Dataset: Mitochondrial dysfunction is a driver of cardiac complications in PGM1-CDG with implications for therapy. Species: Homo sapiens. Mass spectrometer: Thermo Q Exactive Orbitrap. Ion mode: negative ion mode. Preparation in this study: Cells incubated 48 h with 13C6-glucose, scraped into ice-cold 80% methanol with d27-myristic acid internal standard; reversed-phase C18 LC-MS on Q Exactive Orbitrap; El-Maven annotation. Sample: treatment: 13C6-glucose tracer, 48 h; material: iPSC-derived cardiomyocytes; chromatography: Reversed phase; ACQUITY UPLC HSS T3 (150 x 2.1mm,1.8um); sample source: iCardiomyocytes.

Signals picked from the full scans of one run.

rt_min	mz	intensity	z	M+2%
1.73	130.051	1.8e7	-	-
1.74	115.921	2.8e7	-	-
2.27	235.974	2.8e7	1	-
2.27	234.976	2.3e7	1	38
2.42	130.087	1.8e7	-	-
2.52	130.087	2.7e7	-	-
2.61	130.087	3.4e7	-	-
2.77	130.087	3.3e7	1	-
2.89	130.087	2.9e7	-	-
3.54	140.012	1.8e7	-	-
3.59	140.012	1.7e7	-	-
4.71	212.075	1.8e7	-	-
5.69	235.974	1.7e7	-	-
5.76	146.046	1.8e7	-	-
5.80	146.046	2.0e7	-	-
6.17	234.976	2.1e7	-	-
6.23	146.046	3.5e7	-	-
6.44	146.046	2.1e8	-	-
6.45	128.035	1.6e7	-	-
6.51	146.046	2.5e8	1	1
6.51	128.035	1.9e7	1	-
6.61	146.046	1.8e8	-	-
6.92	141.017	1.7e7	-	-
6.96	132.030	3.6e7	1	-
6.97	141.017	1.7e7	-	-
7.00	116.929	1.8e7	-	-
7.05	132.030	3.2e7	-	-
7.20	116.929	1.9e7	-	-
7.34	141.017	2.5e7	-	-
7.42	141.017	2.6e7	-	-
7.51	116.929	2.5e7	-	-
7.71	116.929	2.6e7	-	-
7.73	141.017	3.1e7	-	-
7.88	141.017	3.5e7	-	-
7.88	116.929	3.0e7	-	-
7.90	141.017	3.5e7	-	-
7.92	116.929	2.8e7	-	-
7.98	141.017	3.6e7	-	-
7.98	116.929	3.0e7	-	-
8.06	234.976	3.4e7	-	-
